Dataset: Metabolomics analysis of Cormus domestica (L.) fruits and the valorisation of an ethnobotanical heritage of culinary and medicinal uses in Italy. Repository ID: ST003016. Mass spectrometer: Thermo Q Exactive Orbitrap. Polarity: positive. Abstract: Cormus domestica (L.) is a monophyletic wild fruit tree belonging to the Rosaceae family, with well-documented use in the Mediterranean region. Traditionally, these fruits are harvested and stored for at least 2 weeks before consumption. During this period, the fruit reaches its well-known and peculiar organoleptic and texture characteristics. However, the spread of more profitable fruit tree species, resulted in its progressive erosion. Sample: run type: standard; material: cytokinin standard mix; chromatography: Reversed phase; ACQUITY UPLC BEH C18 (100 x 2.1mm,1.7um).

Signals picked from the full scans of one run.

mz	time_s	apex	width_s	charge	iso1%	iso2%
296.1920	633	3.2e5	5	-	-	-
409.7679	633	4.5e5	5	-	-	-
523.3600	634	4.2e5	3	-	-	-
141.0908	634	3.1e5	32	-	-	-
329.2447	634	3.2e5	2	-	-	-
371.2319	635	5.1e5	4	-	-	-
207.0016	635	3.1e5	61	-	-	-
162.9916	635	1.0e6	42	-	-	-
371.1623	635	6.3e5	7	-	-	-
499.1277	635	5.7e5	3	-	-	-
149.0180	635	5.1e5	5	-	-	-
116.9901	635	4.3e5	25	-	-	-
349.1829	635	3.5e5	4	-	-	-
156.9541	635	3.4e5	90	-	-	-
153.0520	635	2.9e5	18	-	-	-
289.1773	635	2.8e5	33	-	-	-
377.2659	636	2.5e6	2	1	23	-
383.2766	636	6.7e5	2	-	-	-
323.1958	636	3.3e5	1	-	-	-
351.2503	636	2.4e6	3	1	21	-
141.9584	636	1.3e6	3	-	-	-
329.2683	636	3.5e5	1	-	-	-
203.0611	636	2.7e5	13	-	-	-
339.1574	637	8.1e5	4	-	-	-
405.2032	637	6.7e5	5	-	-	-
170.9574	637	2.8e5	12	-	-	-
339.2503	637	1.5e6	2	-	-	-
368.4247	637	1.4e6	2	1	30	-
322.2714	637	6.0e5	2	-	-	-
303.2294	637	3.1e5	4	-	-	-
267.0386	637	3.1e5	76	-	-	-
216.9994	637	3.0e5	7	-	-	-
282.2214	638	1.8e6	3	1	24	-
329.2448	638	4.8e5	2	-	-	-
427.3029	638	3.2e5	10	-	-	-
131.0014	638	2.9e5	22	-	-	-
418.8793	639	2.9e5	7	-	-	-
340.3935	639	3.5e5	1	-	-	-
313.2735	640	1.2e6	2	-	-	-
295.2630	640	9.1e5	3	-	-	-
537.3759	640	8.1e5	3	1	26	-
330.3000	640	8.1e5	2	-	-	-
351.2294	640	7.6e5	2	-	-	-
281.2452	640	6.9e5	5	-	-	-
295.2242	640	5.3e5	2	-	-	-
376.3179	640	3.5e5	2	-	-	-
351.2868	640	2.9e5	4	-	-	-
394.2612	640	5.6e5	6	-	-	-
416.2740	640	4.3e5	5	-	-	-
438.5030	640	3.8e5	2	-	-	-
721.5067	641	5.5e5	5	-	-	-
716.5515	641	3.9e5	5	-	-	-
677.4806	641	1.1e6	5	1	42	-
149.0230	641	1.1e6	3	-	-	-
628.4990	641	9.4e5	6	1	40	-
589.4281	641	2.4e6	5	1	34	-
633.4544	641	1.8e6	5	1	35	-
672.5252	641	5.5e5	5	-	-	-
540.4466	642	2.0e6	5	1	36	-
496.4204	642	1.8e6	5	-	-	-
408.3681	642	1.8e6	5	1	23	-
452.3942	642	1.7e6	6	1	37	-
584.4728	642	1.3e6	5	1	33	-
364.3419	642	8.5e5	5	-	-	-
151.0963	642	7.3e5	4	-	-	-
396.2709	642	4.7e5	2	-	-	-
239.1487	642	3.0e5	4	-	-	-
354.2694	642	4.8e5	2	-	-	-
436.3993	642	4.7e5	3	-	-	-
378.2215	642	4.6e5	2	-	-	-
435.3677	642	3.6e5	5	-	-	-
303.2315	642	3.3e5	1	-	-	-
392.3729	642	3.3e5	3	-	-	-
141.9584	642	1.5e6	5	-	-	-
391.3414	642	7.7e5	4	-	-	-
361.2709	642	3.9e5	5	-	-	-
107.0371	642	2.9e5	55	-	-	-
479.3936	642	2.9e5	4	-	-	-
320.2350	644	6.1e5	2	-	-	-
273.1457	644	5.0e5	3	-	-	-
366.2316	644	3.5e5	2	-	-	-
193.1309	644	2.9e5	12	-	-	-
400.3051	644	2.5e6	2	-	-	-
384.3105	644	2.5e6	2	1	26	-
161.0959	644	1.3e6	2	-	-	-
265.1797	644	1.3e6	2	-	-	-
159.1166	644	6.1e5	2	-	-	-
177.0911	644	4.7e5	3	-	-	-
451.3027	644	3.9e5	4	-	-	-
377.2084	644	3.2e5	1	-	-	-
110.0085	644	3.0e5	65	-	-	-
633.1496	644	5.3e5	2	-	-	-
634.1504	644	3.9e5	1	-	-	-
628.1944	644	3.7e5	1	-	-	-
285.1671	644	3.5e5	29	-	-	-
270.2789	644	2.7e5	1	-	-	-
347.2554	644	1.9e6	2	1	20	-
449.3722	644	6.1e5	2	-	-	-
427.3893	644	4.4e5	2	-	-	-
149.0230	645	1.6e6	4	-	-	-
293.2474	645	8.3e5	2	-	-	-
497.4239	645	5.0e5	6	-	-	-
183.1007	645	3.0e5	7	-	-	-
369.2399	646	7.5e5	2	-	-	-
415.2361	646	6.8e5	2	-	-	-
331.2841	646	5.3e5	2	-	-	-
204.9691	646	3.2e5	136	-	-	-
421.2534	646	6.4e5	2	-	-	-
176.0227	646	3.1e5	5	-	-	-
165.9876	646	2.8e5	7	-	-	-
255.1200	647	3.6e5	75	-	-	-
363.2505	647	1.1e6	2	-	-	-
141.9584	647	1.4e6	4	-	-	-
149.0230	648	1.3e6	3	-	-	-
325.2112	648	1.2e6	2	-	-	-
319.1947	648	7.4e5	2	-	-	-
343.1609	648	5.0e5	2	-	-	-
365.2001	648	4.2e5	1	-	-	-
118.0774	648	3.8e5	1	-	-	-
451.3392	648	3.7e5	3	-	-	-
393.1982	648	3.5e5	1	-	-	-
351.2206	648	2.9e5	1	-	-	-
384.3106	648	1.5e6	2	1	25	-
400.3049	648	1.5e6	2	-	-	-
265.1797	648	1.4e6	3	-	-	-
135.0803	648	1.1e6	2	-	-	-
159.1166	648	8.7e5	2	-	-	-
281.2450	648	6.5e5	2	-	-	-
160.1245	648	5.3e5	2	-	-	-
273.1459	648	3.2e5	5	-	-	-
345.1578	648	3.2e5	1	-	-	-
284.2945	648	2.8e5	2	-	-	-
303.2294	648	2.7e5	2	-	-	-
466.5343	649	2.2e6	2	1	39	-
377.2087	649	2.7e5	1	-	-	-
325.2711	649	2.3e6	2	1	19	-
395.2555	649	9.1e5	2	-	-	-
357.2996	649	5.7e5	2	-	-	-
239.0887	649	3.5e5	91	-	-	-
309.2401	649	3.0e5	3	-	-	-
374.3262	650	5.9e5	2	-	-	-
441.2521	650	5.6e5	2	-	-	-
370.3014	650	4.9e5	2	-	-	-
447.2690	650	4.6e5	2	-	-	-
100.1119	650	3.6e5	158	-	-	-
336.2319	650	1.9e6	2	-	-	-
228.1956	651	7.3e5	2	-	-	-
333.0485	651	2.9e5	11	-	-	-
408.3081	651	1.4e6	2	1	27	-
250.1775	651	6.3e5	2	-	-	-
183.1014	651	2.7e5	6	-	-	-
363.2866	651	4.6e5	5	-	-	-
307.2606	651	2.9e5	3	-	-	-
573.1463	651	5.2e5	2	-	-	-
159.0157	652	3.0e5	215	-	-	-
480.5500	652	5.1e5	3	1	36	-
315.1778	652	2.9e5	12	-	-	-
203.0607	652	2.7e5	5	-	-	-
141.9583	653	1.2e6	2	-	-	-
377.2117	653	1.2e6	6	1	24	-
406.3288	653	2.1e6	3	1	27	-
149.0180	653	5.2e5	10	-	-	-
384.3468	653	4.0e5	2	-	-	-
702.8630	653	3.1e5	11	-	-	-
408.9187	653	3.1e5	17	-	-	-
263.2367	653	3.0e5	10	-	-	-
411.2502	654	9.1e5	2	-	-	-
305.2450	654	8.5e5	3	-	-	-
317.2449	654	4.0e5	2	-	-	-
165.9876	654	2.8e5	4	-	-	-
199.0575	654	3.1e5	10	-	-	-
331.2247	654	2.8e5	3	-	-	-
408.3081	655	1.3e6	2	-	-	-
349.2711	655	8.1e5	5	-	-	-
228.1956	655	6.7e5	2	-	-	-
250.1775	655	5.5e5	2	-	-	-
253.1044	655	3.5e5	89	-	-	-
267.1201	655	3.5e5	90	-	-	-
191.0314	655	3.4e5	74	-	-	-
421.3284	655	3.3e5	2	-	-	-
186.1179	655	2.8e5	16	-	-	-
406.2526	655	1.3e6	2	1	40	-
197.1143	655	3.9e5	74	-	-	-
297.1672	655	3.1e5	72	-	-	-
245.0504	655	3.0e5	7	-	-	-
465.3550	655	3.0e5	5	-	-	-
463.3390	655	2.8e5	3	-	-	-
201.0730	655	3.7e5	30	-	-	-
141.9584	656	1.4e6	3	-	-	-
374.8585	656	3.2e5	11	-	-	-
315.2293	656	4.8e5	1	-	-	-
367.2453	656	2.8e5	11	-	-	-
284.2946	656	2.8e6	2	1	19	-
306.2766	656	2.4e6	2	1	20	-
149.0230	656	1.3e6	4	-	-	-
707.1684	656	5.4e5	2	-	-	-
130.1225	656	3.9e5	28	-	-	-
365.3024	656	3.8e5	2	-	-	-
84.0807	656	3.2e5	10	-	-	-
418.8795	656	3.1e5	18	-	-	-
162.9498	656	3.0e5	7	-	-	-
409.2557	656	3.0e5	1	-	-	-
538.5917	656	3.0e5	2	-	-	-
149.0063	657	6.8e5	10	-	-	-
170.9574	657	3.2e5	17	-	-	-
241.1044	657	3.0e5	28	-	-	-
238.9071	657	2.8e5	16	-	-	-
149.0064	657	6.7e5	9	-	-	-
324.2164	657	3.8e5	41	-	-	-
436.3782	658	8.1e5	4	1	38	-
107.0490	658	4.2e5	4	-	-	-
373.2263	658	3.8e5	2	-	-	-
429.2762	658	1.8e6	4	1	28	-
625.5873	658	1.5e6	2	1	41	-
327.2205	658	1.4e6	2	-	-	-
408.3469	658	1.0e6	4	-	-	-
341.2001	658	6.9e5	2	-	-	-
363.1817	658	3.9e5	2	-	-	-
385.2096	658	3.1e5	1	-	-	-
91.9798	658	2.9e5	11	-	-	-
125.0960	658	2.8e5	4	-	-	-
375.2956	658	2.7e5	1	-	-	-
350.3026	658	5.1e5	2	-	-	-
383.2141	658	3.8e5	1	-	-	-
420.3464	658	3.7e5	3	-	-	-
343.2692	658	3.3e5	1	-	-	-
332.2708	658	2.8e5	1	-	-	-
217.0468	658	2.8e5	16	-	-	-
520.5812	658	5.1e5	3	-	-	-
481.3497	658	4.4e5	2	-	-	-
391.3182	658	4.3e5	3	-	-	-
389.3029	658	3.3e5	4	-	-	-
437.3235	658	3.1e5	1	-	-	-
143.0357	658	3.0e5	10	-	-	-
521.3809	659	3.5e5	3	-	-	-
130.9647	659	3.0e5	10	-	-	-
199.0575	659	2.8e5	4	-	-	-
162.0054	659	4.6e5	150	-	-	-
249.1571	659	4.4e5	51	-	-	-
178.9104	659	3.7e5	78	-	-	-
203.0425	659	3.3e5	3	-	-	-
202.1799	659	2.7e5	17	-	-	-
508.5812	659	1.8e6	3	1	41	-
269.1357	659	4.3e5	47	-	-	-
116.9913	659	3.1e5	3	-	-	-
279.1950	659	2.8e5	3	-	-	-
107.0371	659	2.8e5	17	-	-	-
379.2454	659	2.8e5	13	-	-	-
284.2946	660	1.9e6	2	1	22	-
141.9583	660	1.0e6	2	-	-	-
332.2922	660	5.0e5	3	-	-	-
274.9059	660	2.8e5	85	-	-	-
424.3029	660	9.8e5	2	-	-	-
570.3843	660	4.0e5	10	-	-	-
905.7557	660	3.3e5	9	-	-	-
289.1774	660	3.0e5	3	-	-	-
171.0737	660	2.9e5	35	-	-	-
411.2867	660	4.0e5	2	-	-	-
449.3594	660	3.7e5	15	-	-	-
381.2974	661	1.3e6	2	-	-	-
169.0465	661	3.4e5	123	-	-	-
169.0829	661	3.3e5	16	-	-	-
291.1946	661	2.7e5	3	-	-	-
353.2361	661	2.0e6	2	-	-	-
367.2154	661	1.4e6	2	-	-	-
321.2099	661	1.2e6	2	-	-	-
395.2144	661	8.5e5	2	-	-	-
327.2272	661	8.1e5	1	-	-	-
389.1967	661	6.7e5	2	-	-	-
377.2020	661	5.7e5	2	-	-	-
347.1734	661	4.5e5	1	-	-	-
457.1841	661	4.4e5	1	-	-	-
379.1994	661	4.3e5	2	-	-	-
369.2085	661	4.0e5	1	-	-	-
267.0387	661	3.5e5	23	-	-	-
198.1275	661	3.3e5	21	-	-	-
174.1309	661	2.9e5	9	-	-	-
345.1764	661	7.6e5	3	-	-	-
640.5869	661	7.3e5	2	-	-	-
546.4876	661	5.8e5	3	-	-	-
369.2849	661	4.2e5	1	-	-	-
153.0701	661	2.7e5	1	-	-	-
422.3261	662	2.7e6	2	1	25	-
499.2026	662	2.3e6	2	1	31	59
121.0283	662	2.2e6	2	-	-	-
819.5166	662	1.4e6	2	1	48	-
459.2581	662	1.2e6	2	-	-	-
478.3885	662	1.1e6	2	-	-	-
466.3516	662	8.3e5	2	-	-	-
543.2242	662	8.0e5	2	-	-	-
89.3914	662	6.9e5	1	-	-	-
691.4171	662	6.5e5	3	-	-	-
310.3103	662	5.7e5	4	-	-	-
492.4041	662	5.4e5	2	-	-	-
593.3291	662	4.6e5	2	-	-	-
476.3740	662	4.3e5	2	-	-	-
208.0111	662	3.4e5	92	-	-	-
167.0336	662	2.1e6	2	-	-	-
113.1322	662	2.0e6	2	-	-	-
410.2576	662	1.7e6	1	2	42	-
103.3153	662	1.6e6	2	-	-	-
507.2625	662	1.5e6	2	1	35	-
549.2405	662	1.4e6	2	-	-	-
89.2799	662	1.3e6	2	-	-	-
71.0856	662	1.3e6	2	-	-	-
491.2850	662	1.2e6	2	1	48	-
89.2816	662	1.2e6	2	-	-	-
491.2089	662	1.0e6	2	-	-	-
798.5879	662	9.3e5	1	-	-	-
503.1991	662	8.1e5	2	-	-	-
520.4354	662	7.3e5	2	-	-	-
493.2099	662	6.6e5	1	-	-	-
490.2123	662	5.1e5	2	-	-	-
97.8198	662	4.3e5	1	-	-	-
152.0458	662	4.3e5	7	-	-	-
155.1066	662	3.9e5	18	-	-	-
255.1491	662	3.1e5	9	-	-	-
133.0023	662	2.9e5	29	-	-	-
313.2735	662	2.8e5	6	-	-	-
400.2727	662	1.5e6	1	2	48	-
141.9584	662	1.3e6	4	-	-	-
71.0845	662	9.0e5	3	-	-	-
799.5483	662	6.4e5	1	-	-	-
195.0176	662	3.6e5	358	-	-	-
389.3973	662	3.3e5	4	-	-	-
195.0651	662	3.1e5	2	-	-	-
79.0752	663	2.4e6	12	-	-	-
143.0700	663	1.6e6	1	-	-	-
101.0596	663	1.4e6	2	-	-	-
439.2899	663	1.4e6	2	-	-	-
116.0705	663	3.1e5	5	-	-	-
400.3417	663	2.8e6	2	1	27	-
129.0546	663	2.7e6	3	-	-	-
479.2342	663	1.8e6	2	-	-	-
390.2890	663	1.8e6	1	-	-	-
147.0649	663	1.7e6	3	-	-	-
175.0963	663	1.5e6	2	-	-	-
273.2059	663	1.4e6	2	-	-	-
444.4047	663	9.9e5	2	-	-	-
523.2553	663	8.6e5	2	-	-	-
529.2718	663	8.1e5	2	-	-	-
84.8441	663	7.3e5	2	-	-	-
487.2936	663	7.3e5	2	-	-	-
471.3166	663	5.3e5	1	-	-	-
219.1741	663	2.9e5	3	-	-	-
402.3579	663	1.9e6	2	1	27	-
98.3231	663	1.3e6	2	-	-	-
84.8425	663	8.1e5	2	-	-	-
471.2400	663	6.5e5	2	-	-	-
241.1796	663	5.0e5	2	-	-	-
83.0490	663	3.9e5	2	-	-	-
297.0492	663	3.3e5	43	-	-	-
446.3837	664	6.0e5	1	-	-	-
176.0227	664	3.6e5	39	-	-	-
362.2394	664	2.9e5	7	-	-	-
671.4490	664	5.6e5	3	-	-	-
128.0704	664	3.8e5	34	-	-	-
516.8503	664	3.3e5	2	-	-	-
94.0650	664	3.1e5	3	-	-	-
696.8455	664	2.9e5	1	-	-	-
359.3151	664	5.2e5	1	-	-	-
443.2675	664	5.1e5	2	-	-	-
125.0959	664	3.2e5	14	-	-	-
427.3181	664	5.0e5	2	-	-	-
183.0999	664	3.3e5	14	-	-	-
162.9887	665	3.4e5	12	-	-	-
141.9584	665	1.2e6	3	-	-	-
548.6123	665	8.5e5	3	1	42	-
88.9524	665	2.9e5	3	-	-	-
200.1336	665	2.8e5	2	-	-	-
116.9821	665	5.1e5	20	-	-	-
158.0963	665	2.9e5	3	-	-	-
536.6124	666	2.1e6	3	1	45	-
338.3415	666	1.5e6	2	1	27	-
360.3235	666	8.4e5	2	-	-	-
116.9900	666	4.4e5	5	-	-	-
159.0157	666	3.1e5	5	-	-	-
298.2000	666	2.8e5	3	-	-	-
487.2453	666	1.6e6	2	-	-	-
841.5792	666	1.4e6	2	1	51	-
861.5481	666	1.3e6	2	1	57	-
539.2587	666	1.1e6	2	1	28	-
481.2836	666	7.4e5	2	-	-	-
508.3628	666	7.1e5	2	-	-	-
207.0282	666	5.8e5	2	-	-	-
239.0548	666	5.0e5	1	-	-	-
391.3173	666	3.9e5	4	-	-	-
407.3131	666	3.4e5	2	-	-	-
338.2317	666	3.2e5	5	-	-	-
338.2839	667	1.4e6	2	1	26	-
494.3471	667	6.1e5	2	-	-	-
533.2424	667	3.5e5	1	-	-	-
265.1794	667	3.7e5	44	-	-	-
167.0676	667	3.2e5	5	-	-	-
295.2631	667	2.9e5	2	-	-	-
325.2711	667	2.8e5	8	-	-	-
668.6182	667	9.5e5	2	1	52	-
317.2450	667	6.2e5	2	-	-	-
393.3327	667	3.4e5	3	-	-	-
182.0414	668	3.7e5	33	-	-	-
